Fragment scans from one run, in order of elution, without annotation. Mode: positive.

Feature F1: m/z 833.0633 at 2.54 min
> 271.0345;2
> 279.0885;6
> 293.0138;100
> 294.0156;12
> 295.0108;9
> 311.0268;8
> 312.0262;1
> 313.0295;1
> 563.0415;16
> 564.0383;3
> 565.0376;2
> 597.0107;2

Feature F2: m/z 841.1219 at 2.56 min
> 271.0273;1
> 279.0880;3
> 293.0135;38
> 294.0163;7
> 295.0118;5
> 296.0093;2
> 301.0726;100
> 301.1561;1
> 302.0735;16
> 303.0695;7
> 311.0239;1
> 313.0215;1
> 319.0869;2
> 563.0339;2
> 565.0477;1
> 571.0949;10
> 572.1061;3
> 573.1006;1
> 605.0775;2
> 801.8930;1

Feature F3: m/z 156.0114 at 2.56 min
> 79.0189;18
> 84.9575;22
> 95.0850;17
> 97.0639;12
> 99.0357;19
> 108.0466;47
> 109.0475;26
> 109.0631;12
> 111.0322;25
> 115.0746;14
> 128.1046;14
> 140.0464;17
> 156.0129;100

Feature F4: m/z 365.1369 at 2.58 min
> 99.0773;12
> 101.0981;7
> 117.0911;6
> 149.0561;6
> 157.1207;7
> 175.1468;15
> 205.0816;8
> 235.1270;8
> 243.0950;4
> 262.1478;7
> 267.0699;9
> 288.0741;5
> 318.1029;4
> 328.2185;5
> 330.9937;5
> 331.0901;6
> 346.0079;4
> 349.2530;13
> 350.2494;8
> 363.0079;11
> 363.1799;8
> 365.1399;100

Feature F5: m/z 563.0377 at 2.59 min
> 156.0097;8
> 249.1124;10
> 267.0282;13
> 271.0351;19
> 283.1650;14
> 293.0131;100
> 293.0553;9
> 294.0153;16
> 295.0153;34
> 314.9919;13
> 323.0622;16
> 340.0874;7
> 345.0039;12
> 362.1051;7
> 363.9994;10
> 412.0917;8
> 451.0405;8
> 455.0066;7
> 461.4835;12
> 469.9274;9
> 505.1760;10
> 543.9827;10

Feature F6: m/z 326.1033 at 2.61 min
> 115.0741;10
> 117.0899;8
> 175.1395;7
> 181.0845;6
> 182.0610;9
> 187.0643;5
> 191.1246;5
> 193.1415;6
> 196.0765;10
> 201.0696;7
> 210.0560;13
> 228.0599;5
> 254.0461;7
> 255.0904;5
> 268.0593;13
> 282.0751;46
> 286.0679;5
> 290.1755;5
> 298.0720;18
> 309.2270;27
> 311.2361;5
> 326.1032;100

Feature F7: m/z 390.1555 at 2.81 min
> 108.0435;5
> 165.0226;5
> 187.9697;5
> 198.0878;7
> 214.0864;92
> 215.0878;8
> 226.0863;19
> 229.1066;19
> 229.1478;6
> 233.0774;8
> 240.1000;6
> 245.0403;5
> 252.0693;24
> 270.0790;11
> 284.0926;9
> 298.1096;9
> 312.9980;5
> 313.1456;5
> 316.1126;10
> 342.9955;6
> 358.1229;18
> 390.1570;100

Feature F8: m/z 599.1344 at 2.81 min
> 108.0460;5
> 156.0106;45
> 157.0152;6
> 209.1188;4
> 233.1724;3
> 285.0197;100
> 286.0211;15
> 287.0190;29
> 308.9983;16
> 309.9968;4
> 311.0031;13
> 311.1317;3
> 311.1817;4
> 315.1888;4
> 316.1467;3
> 317.1732;3
> 317.1990;3
> 337.1019;11
> 377.0045;3
> 378.9984;4
> 429.0200;3
> 585.0387;3

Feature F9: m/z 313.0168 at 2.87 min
> 85.0634;6
> 105.0323;25
> 109.0647;5
> 119.0826;4
> 120.0449;17
> 121.0643;4
> 130.0805;5
> 136.0362;15
> 148.0493;8
> 149.0599;100
> 179.1056;4
> 184.0059;38
> 209.0796;5
> 219.0492;6
> 249.0546;5
> 254.9115;4
> 275.1449;4
> 283.0814;6
> 285.0190;6
> 293.2117;7
> 296.2029;4
> 313.0124;62

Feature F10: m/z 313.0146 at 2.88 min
> 105.0319;6
> 130.0177;4
> 136.0412;26
> 138.0368;4
> 149.0596;100
> 159.1181;5
> 163.1160;4
> 175.0344;8
> 184.0066;11
> 184.0730;6
> 186.0168;4
> 187.1558;4
> 194.9898;4
> 216.1491;5
> 222.9978;5
> 226.0505;4
> 227.0998;5
> 247.0380;11
> 270.0197;4
> 295.1404;4
> 311.2531;9
> 313.0191;34

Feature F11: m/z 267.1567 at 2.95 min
> 89.0605;8
> 99.0439;6
> 109.1035;8
> 117.0886;7
> 141.0979;6
> 169.0872;6
> 173.0909;10
> 178.0965;7
> 193.0790;6
> 197.9514;9
> 209.0782;6
> 209.1200;9
> 211.1417;6
> 233.2288;7
> 243.0929;8
> 243.9919;6
> 248.2581;9
> 249.1119;6
> 249.1479;6
> 251.1878;26
> 265.1413;21
> 267.1561;100

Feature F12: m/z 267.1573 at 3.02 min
> 80.9480;8
> 98.0583;6
> 121.1036;8
> 135.0789;9
> 173.1548;8
> 179.1306;7
> 183.1011;7
> 185.1145;7
> 187.1063;11
> 203.0309;8
> 207.1448;9
> 209.1164;10
> 210.1086;10
> 215.1389;7
> 223.1307;6
> 231.1610;7
> 233.0722;7
> 239.0316;5
> 245.0976;9
> 251.1849;13
> 263.0482;8
> 267.1563;100

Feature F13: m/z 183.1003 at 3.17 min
> 93.0665;10
> 95.0895;7
> 97.1033;9
> 101.9627;8
> 105.0327;7
> 106.9393;8
> 113.9661;8
> 123.0456;7
> 123.0711;10
> 125.0987;11
> 126.0584;10
> 131.9721;10
> 141.0907;11
> 154.9855;12
> 159.9680;27
> 160.9689;8
> 165.0942;11
> 167.0672;8
> 167.1113;11
> 177.9774;12
> 181.1063;11
> 183.0988;100

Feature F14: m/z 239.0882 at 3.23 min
> 89.0590;10
> 95.0527;15
> 105.0322;20
> 129.0501;8
> 141.0508;12
> 153.0214;4
> 163.0800;28
> 168.0064;9
> 179.1057;6
> 181.0886;10
> 185.1361;11
> 193.0484;8
> 203.1470;10
> 222.1245;8
> 222.1442;8
> 239.0896;100

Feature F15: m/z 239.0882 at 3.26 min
> 98.9757;5
> 105.0370;8
> 138.9886;7
> 153.0909;7
> 163.0752;31
> 164.0716;7
> 175.1238;8
> 176.0043;8
> 181.1250;7
> 183.1042;6
> 185.0219;7
> 218.9681;4
> 221.1242;9
> 221.1560;3
> 221.2135;7
> 223.1289;6
> 239.0880;100

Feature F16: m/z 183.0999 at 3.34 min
> 97.0623;4
> 123.0460;12
> 123.0830;4
> 124.0804;7
> 135.0592;5
> 155.0745;2
> 159.9703;6
> 160.0583;5
> 160.9705;2
> 161.0012;6
> 165.0111;2
> 165.0899;9
> 166.0923;4
> 166.1392;4
> 167.0619;5
> 177.9712;5
> 179.0231;5
> 183.1003;100

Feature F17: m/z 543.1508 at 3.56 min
> 101.0592;3
> 116.0762;4
> 218.9460;3
> 229.0501;3
> 233.0769;34
> 235.1362;3
> 311.0872;4
> 333.0646;100
> 334.0693;23
> 335.0558;7
> 339.1204;4
> 341.2367;3
> 361.1589;3
> 369.9033;3
> 381.0214;3
> 385.0513;4
> 403.0617;3
> 407.0127;3
> 410.0919;3
> 434.9740;4
> 501.9453;3
> 513.0603;3

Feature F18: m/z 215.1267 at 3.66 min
> 99.0434;10
> 109.1031;12
> 112.9612;10
> 121.0994;9
> 123.0766;13
> 124.0860;7
> 135.0779;7
> 151.0710;6
> 155.0666;14
> 157.0922;11
> 177.9832;7
> 181.1198;28
> 189.1110;12
> 199.1327;9
> 215.1249;100

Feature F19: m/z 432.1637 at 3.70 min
> 199.0998;15
> 218.0302;18
> 218.1197;18
> 219.1222;17
> 223.0906;17
> 241.1069;15
> 244.1036;23
> 250.9094;15
> 276.0910;22
> 280.0651;16
> 327.1134;17
> 343.1304;16
> 348.9962;15
> 364.9046;15
> 372.1347;15
> 400.1414;63
> 401.1450;15
> 413.1356;15
> 413.7490;15
> 429.2815;16
> 430.2874;15
> 432.1657;100

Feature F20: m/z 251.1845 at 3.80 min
> 101.0611;100
> 102.0627;32
> 117.0883;35
> 123.0431;24
> 135.1032;25
> 155.0662;24
> 160.1004;34
> 173.1883;13
> 175.1361;38
> 189.0221;27
> 192.0639;51
> 201.1188;22
> 209.0892;37
> 217.1199;28
> 233.0715;13
> 233.1014;52
> 233.1521;47
> 234.0282;28
> 235.1507;66
> 251.1868;77

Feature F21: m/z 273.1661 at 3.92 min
> 97.9995;7
> 109.1016;13
> 157.0824;3
> 160.1146;4
> 160.9911;4
> 179.1117;4
> 187.2005;2
> 209.1178;5
> 237.1519;4
> 237.9658;4
> 239.1288;8
> 239.1697;6
> 240.1685;5
> 245.0662;4
> 245.2313;4
> 255.2343;3
> 257.0698;4
> 257.1906;4
> 271.1429;5
> 273.1682;100

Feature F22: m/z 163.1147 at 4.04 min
> 79.0261;11
> 93.0351;17
> 97.9886;5
> 125.9886;7
> 127.0891;16
> 163.1155;100

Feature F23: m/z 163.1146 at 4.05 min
> 80.0221;5
> 84.9577;7
> 87.0447;10
> 99.0641;10
> 105.0331;10
> 107.0494;19
> 125.0612;11
> 127.0920;8
> 143.9967;8
> 145.0842;7
> 147.0683;6
> 163.1128;100

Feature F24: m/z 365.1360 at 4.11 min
> 99.0790;3
> 101.0667;4
> 102.0613;2
> 113.0607;2
> 115.0798;3
> 117.0908;11
> 124.0838;3
> 133.0877;3
> 157.1208;5
> 183.0952;3
> 233.1766;5
> 273.2063;3
> 279.1302;2
> 281.0381;3
> 339.1556;3
> 347.1046;3
> 347.3150;2
> 349.2588;14
> 351.2412;2
> 361.0502;2
> 363.1836;6
> 365.1365;100

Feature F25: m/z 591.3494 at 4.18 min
> 91.0538;1
> 117.0696;2
> 178.0762;1
> 179.0835;2
> 191.0827;1
> 205.0991;2
> 218.1108;1
> 233.1324;10
> 234.1353;2
> 278.1904;100
> 279.1933;18

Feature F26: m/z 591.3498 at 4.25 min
> 178.0725;1
> 191.0843;1
> 192.0902;1
> 203.0853;1
> 218.1158;2
> 233.1322;10
> 278.1905;100
> 279.1927;23
> 280.2090;1
> 338.1036;1

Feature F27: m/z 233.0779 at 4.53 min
> 143.1048;3
> 150.9362;2
> 151.1505;4
> 157.0822;3
> 173.0882;3
> 175.0351;2
> 197.0473;4
> 197.1494;1
> 199.0778;2
> 215.0321;4
> 215.0602;5
> 215.1354;4
> 217.1086;21
> 217.1437;9
> 217.1969;3
> 233.0779;100

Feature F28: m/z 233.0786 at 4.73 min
> 101.0609;5
> 151.1179;4
> 159.0777;2
> 173.0967;3
> 196.0186;4
> 197.0090;4
> 208.9797;1
> 214.0029;4
> 215.0368;3
> 215.0818;2
> 216.1374;3
> 217.1085;13
> 218.2537;3
> 219.0567;3
> 224.0155;3
> 231.0917;3
> 233.0777;100

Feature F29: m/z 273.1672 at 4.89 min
> 171.0620;3
> 171.1361;4
> 191.1706;4
> 191.2354;2
> 193.1541;3
> 214.9872;3
> 227.1238;3
> 240.1757;4
> 241.0910;2
> 256.9847;3
> 257.1755;3
> 257.2455;2
> 273.1664;100

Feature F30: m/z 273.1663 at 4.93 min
> 127.0785;5
> 131.0866;5
> 143.1094;3
> 187.0138;4
> 197.0215;4
> 206.0307;5
> 212.0148;3
> 217.0753;6
> 219.1337;3
> 233.0673;5
> 236.1859;3
> 237.0937;3
> 237.1519;4
> 237.1792;4
> 239.1313;3
> 254.2385;3
> 255.0523;4
> 256.0544;4
> 256.1673;3
> 256.2583;3
> 271.1518;7
> 273.1669;100

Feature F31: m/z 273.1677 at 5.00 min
> 127.0739;6
> 128.9553;7
> 137.1026;6
> 167.1066;8
> 195.0994;4
> 197.0804;4
> 200.0162;6
> 205.0738;7
> 209.0268;6
> 219.2156;4
> 229.0751;4
> 235.1720;5
> 237.1855;9
> 238.0426;6
> 255.1540;10
> 255.1866;8
> 255.9382;5
> 256.8852;5
> 257.1522;9
> 257.2440;4
> 271.1624;4
> 273.1703;100

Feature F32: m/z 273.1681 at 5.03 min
> 83.0223;5
> 113.0610;4
> 122.0670;5
> 145.0997;5
> 156.1522;4
> 163.1545;6
> 171.1028;5
> 177.1258;4
> 177.1613;5
> 179.1034;4
> 185.0883;7
> 193.1416;4
> 227.1357;3
> 228.1245;4
> 233.0732;5
> 233.1091;4
> 239.1613;4
> 249.0662;5
> 255.1626;3
> 256.1741;4
> 271.1201;3
> 273.1673;100

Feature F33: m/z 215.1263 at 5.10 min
> 139.0706;9
> 139.1124;9
> 150.9390;7
> 160.9930;10
> 179.1035;8
> 181.0866;11
> 182.9682;9
> 197.0119;12
> 199.0954;10
> 215.1261;100

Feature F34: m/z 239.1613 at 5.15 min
> 112.0398;5
> 127.1107;6
> 169.0847;8
> 181.0892;7
> 190.0827;9
> 203.1400;4
> 207.0554;6
> 222.0341;4
> 223.0869;9
> 236.2320;7
> 239.1617;100

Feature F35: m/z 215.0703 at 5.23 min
> 111.1112;4
> 132.9731;6
> 155.0719;5
> 155.1070;9
> 181.1595;8
> 184.1127;43
> 184.8489;3
> 186.8141;3
> 193.0695;7
> 195.0606;15
> 199.1733;9
> 203.8618;4
> 204.0629;11
> 206.0658;25
> 206.1923;7
> 207.7714;3
> 212.1051;20
> 213.0152;3
> 213.1023;5
> 215.0704;100

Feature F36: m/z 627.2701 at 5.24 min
> 219.0261;6
> 223.8954;5
> 247.1659;4
> 268.0969;100
> 269.0973;10
> 280.0625;10
> 285.1390;4
> 286.1062;29
> 298.0776;10
> 310.1171;5
> 311.1143;4
> 312.1241;5
> 313.1287;48
> 314.1390;62
> 315.1448;12
> 315.1785;9
> 336.1197;31
> 337.1188;4
> 466.0395;5
> 565.6372;6
> 586.1577;4
> 609.3246;6

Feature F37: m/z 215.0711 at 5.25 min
> 103.0061;8
> 123.1119;9
> 139.0832;12
> 169.0898;5
> 176.0792;12
> 177.0467;21
> 178.9990;9
> 181.0899;5
> 184.1122;38
> 188.1009;7
> 190.0465;6
> 195.0119;9
> 198.1493;5
> 199.1062;6
> 200.0375;10
> 204.0729;20
> 206.0624;41
> 206.1586;8
> 208.7829;8
> 209.7545;6
> 212.1100;21
> 215.0726;100

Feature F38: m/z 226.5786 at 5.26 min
> 105.0323;7
> 109.0967;8
> 113.9634;21
> 145.1041;10
> 149.0605;16
> 149.9914;7
> 151.1090;6
> 163.1192;13
> 164.0795;11
> 180.1396;9
> 182.7915;5
> 184.1126;23
> 204.0632;19
> 206.0693;24
> 206.1891;9
> 206.2146;10
> 212.1069;14
> 214.0568;14
> 215.0688;100
> 216.0730;12
> 225.0725;8

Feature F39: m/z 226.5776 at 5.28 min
> 101.0968;8
> 103.0054;8
> 109.0972;8
> 113.9622;17
> 118.9988;12
> 125.0928;10
> 131.9750;8
> 161.0083;9
> 184.1138;54
> 184.1893;11
> 197.0630;11
> 204.0624;21
> 205.1796;7
> 206.0616;30
> 209.1512;24
> 210.0656;14
> 211.0956;8
> 212.1049;25
> 212.2154;13
> 213.0779;11
> 215.0729;100
> 224.0541;10

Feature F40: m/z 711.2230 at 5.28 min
> 240.0696;3
> 258.0777;6
> 276.0913;5
> 280.0639;11
> 294.0988;5
> 298.0779;11
> 316.0885;10
> 317.0913;3
> 328.0885;5
> 334.0968;15
> 336.1208;26
> 337.1284;7
> 370.0605;4
> 388.0728;7
> 389.0788;3
> 398.0903;49
> 399.0923;13
> 400.0930;3
> 416.1028;100
> 417.1083;16
> 418.1106;6
> 711.2202;65

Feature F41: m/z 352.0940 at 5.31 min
> 101.0563;11
> 163.0961;7
> 173.0904;7
> 197.0722;6
> 235.1690;6
> 268.0991;24
> 274.0661;6
> 276.0870;7
> 279.1060;6
> 280.0536;7
> 314.0839;9
> 316.0828;18
> 321.1198;6
> 328.0969;11
> 333.1131;26
> 334.1059;9
> 336.1197;100
> 337.1261;12
> 342.1071;9
> 343.1163;11
> 350.2022;7
> 352.0959;55

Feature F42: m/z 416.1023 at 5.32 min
> 124.9920;6
> 254.0506;7
> 256.0649;14
> 258.0807;13
> 276.0907;17
> 277.0961;9
> 280.0714;14
> 281.0641;9
> 294.1018;11
> 298.0720;16
> 305.1031;5
> 310.0940;6
> 316.0798;14
> 324.8890;6
> 334.0963;42
> 335.0926;6
> 373.2277;6
> 388.0513;8
> 398.0941;58
> 399.0927;26
> 402.6730;6
> 416.0997;100

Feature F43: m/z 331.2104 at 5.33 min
> 109.0673;2
> 126.0609;3
> 149.0585;100
> 149.0962;7
> 149.1388;3
> 150.0653;5
> 167.1044;4
> 212.1107;3
> 225.0747;3
> 265.1335;3
> 268.0965;17
> 273.1459;2
> 280.0578;2
> 295.2242;2
> 296.0904;2
> 296.1979;3
> 314.0818;2
> 315.1172;3
> 316.1396;2
> 328.1090;2
> 329.1921;10
> 331.2090;71

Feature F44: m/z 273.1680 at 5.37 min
> 113.1397;5
> 128.1006;3
> 135.1211;4
> 209.1189;2
> 230.9702;5
> 234.1024;3
> 254.2414;1
> 255.1935;3
> 256.1302;4
> 268.1057;2
> 271.1478;5
> 273.1676;100

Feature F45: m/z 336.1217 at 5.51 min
> 87.0408;1
> 97.0650;1
> 131.0674;1
> 158.0706;1
> 162.1239;1
> 181.0788;1
> 226.1340;1
> 249.0872;2
> 267.1113;1
> 276.0833;1
> 277.1047;1
> 291.9337;1
> 294.8661;1
> 296.9379;1
> 298.2252;1
> 299.1518;1
> 308.0911;1
> 313.1003;1
> 317.0246;1
> 317.3033;1
> 319.0341;1
> 336.1207;100

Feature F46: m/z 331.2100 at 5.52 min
> 105.0331;7
> 115.0441;2
> 121.1044;2
> 149.0591;100
> 150.0631;10
> 175.0175;3
> 189.2041;2
> 191.0285;2
> 191.1857;3
> 227.0634;2
> 237.2304;2
> 250.9416;3
> 256.1073;2
> 262.9172;2
> 269.1022;2
> 274.1354;3
> 289.1082;3
> 295.2588;2
> 299.1511;3
> 311.0721;3
> 316.1258;2
> 331.2094;87

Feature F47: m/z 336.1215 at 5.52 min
> 99.0803;1
> 133.0894;1
> 173.1522;1
> 176.1365;1
> 198.0546;1
> 199.1317;1
> 231.0955;1
> 235.0376;1
> 259.1332;1
> 267.1599;1
> 279.1292;1
> 295.1168;1
> 297.0886;1
> 299.3501;1
> 308.0972;2
> 318.2898;1
> 336.1212;100

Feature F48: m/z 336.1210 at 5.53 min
> 87.0414;1
> 117.0926;1
> 119.0454;1
> 151.0641;1
> 151.0928;2
> 161.0639;1
> 169.0981;1
> 171.1038;1
> 235.9487;1
> 245.2324;2
> 267.1223;1
> 268.0915;2
> 278.2134;1
> 289.1682;1
> 297.0670;1
> 308.0941;4
> 309.0843;1
> 315.0600;2
> 316.8882;1
> 319.2775;1
> 334.2020;1
> 336.1220;100

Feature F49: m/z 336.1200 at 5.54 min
> 83.0193;1
> 105.0348;1
> 125.1016;1
> 133.9830;1
> 149.0573;2
> 199.9886;1
> 204.0490;1
> 225.0252;2
> 229.1016;1
> 244.0069;1
> 273.2243;2
> 283.0681;1
> 291.1468;1
> 292.2427;1
> 300.1154;1
> 308.0908;2
> 309.0904;2
> 318.3017;1
> 319.2271;1
> 320.0128;1
> 334.2937;1
> 336.1202;100

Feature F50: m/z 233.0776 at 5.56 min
> 155.0990;2
> 167.9492;2
> 189.0771;3
> 191.1531;4
> 201.1295;3
> 215.0914;3
> 217.1130;10
> 217.1467;3
> 217.1771;3
> 218.1250;3
> 233.0773;100

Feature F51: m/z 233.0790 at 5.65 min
> 85.0672;5
> 107.9675;4
> 111.0425;5
> 111.0861;3
> 144.0631;5
> 151.9402;5
> 169.0880;5
> 176.1203;7
> 197.1200;3
> 215.9878;4
> 217.1101;13
> 218.1085;6
> 233.0789;100

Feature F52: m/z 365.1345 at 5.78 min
> 99.0786;5
> 151.0704;3
> 157.1229;10
> 175.1348;2
> 193.0923;2
> 229.9741;3
> 243.0499;2
> 245.0255;3
> 251.1275;4
> 251.1877;3
> 287.1467;3
> 291.2162;3
> 319.1823;3
> 339.9342;3
> 346.2138;3
> 347.3203;3
> 349.1990;3
> 349.2566;8
> 349.2908;2
> 363.1687;3
> 363.2170;4
> 365.1380;100

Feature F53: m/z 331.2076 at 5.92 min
> 105.0364;3
> 120.1003;2
> 131.0906;3
> 135.9721;3
> 141.0862;2
> 141.1086;2
> 145.1001;2
> 149.0598;100
> 150.0587;7
> 174.0677;3
> 207.1098;2
> 245.0529;2
> 253.1805;2
> 253.2153;2
> 262.1353;2
> 263.0839;2
> 272.0880;3
> 314.2370;2
> 319.9635;3
> 329.1555;3
> 329.1918;4
> 331.2086;79

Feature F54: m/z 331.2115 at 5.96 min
> 87.0434;3
> 105.0346;10
> 120.9878;2
> 149.0592;79
> 149.0975;5
> 150.0640;9
> 173.0955;2
> 187.1290;4
> 215.1816;2
> 251.1692;2
> 253.2131;3
> 271.1911;3
> 283.2070;2
> 296.2462;3
> 298.2132;3
> 302.0402;3
> 314.2131;2
> 315.1204;5
> 329.1550;2
> 329.1869;4
> 329.3204;2
> 331.2106;100

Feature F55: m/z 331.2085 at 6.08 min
> 95.0830;3
> 105.0344;8
> 132.9812;2
> 149.0595;100
> 150.0581;7
> 175.0313;3
> 190.0548;3
> 193.9267;4
> 219.0394;2
> 250.9494;2
> 261.1841;2
> 270.2488;3
> 271.1673;2
> 274.1748;2
> 295.1957;8
> 306.0937;4
> 312.0223;3
> 313.2632;2
> 315.1312;3
> 317.7356;1
> 329.1880;3
> 331.2086;94

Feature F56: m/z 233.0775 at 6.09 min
> 101.0576;4
> 114.9726;5
> 151.1111;3
> 155.0730;2
> 174.0184;3
> 178.9641;2
> 181.1240;4
> 198.1456;3
> 216.1663;4
> 233.0782;100

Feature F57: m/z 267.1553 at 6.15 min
> 87.0452;3
> 123.0402;7
> 130.0637;6
> 141.1032;5
> 149.0177;4
> 161.1332;4
> 181.0833;5
> 182.0887;4
> 189.1269;3
> 191.1059;4
> 195.1170;3
> 198.0778;6
> 209.1120;5
> 210.0816;6
> 211.0293;4
> 227.0474;5
> 247.0602;3
> 249.1076;4
> 251.1449;5
> 267.1576;100

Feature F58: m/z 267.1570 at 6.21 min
> 96.0888;9
> 107.0845;8
> 115.0738;9
> 117.0906;10
> 121.0280;7
> 122.1040;11
> 125.0090;8
> 135.0117;9
> 161.1352;10
> 180.1057;8
> 181.0828;9
> 195.1428;7
> 207.1060;5
> 207.1755;17
> 209.0816;9
> 226.8674;7
> 231.0609;8
> 249.1473;20
> 250.1793;7
> 250.2248;8
> 251.2031;7
> 267.1562;100

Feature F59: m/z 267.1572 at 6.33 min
> 81.0687;4
> 169.0468;5
> 171.1185;5
> 173.1158;5
> 181.0823;8
> 181.1281;3
> 209.0799;3
> 231.1508;7
> 248.1239;5
> 249.1529;2
> 249.1795;6
> 251.0882;3
> 267.1543;100

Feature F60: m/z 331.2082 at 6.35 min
> 105.0336;4
> 113.0355;2
> 120.0922;3
> 129.1041;3
> 149.0601;100
> 149.0968;4
> 150.0619;10
> 155.1039;4
> 157.1055;5
> 205.0775;3
> 218.8685;4
> 223.0662;2
> 245.9991;3
> 249.0766;2
> 257.1340;3
> 262.9267;3
> 267.1245;4
> 269.0244;2
> 312.2274;3
> 319.1177;4
> 329.1985;6
> 331.2097;97

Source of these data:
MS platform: maXis
Preparation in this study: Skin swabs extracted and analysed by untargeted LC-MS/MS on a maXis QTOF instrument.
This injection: run type: pooled QC
Title: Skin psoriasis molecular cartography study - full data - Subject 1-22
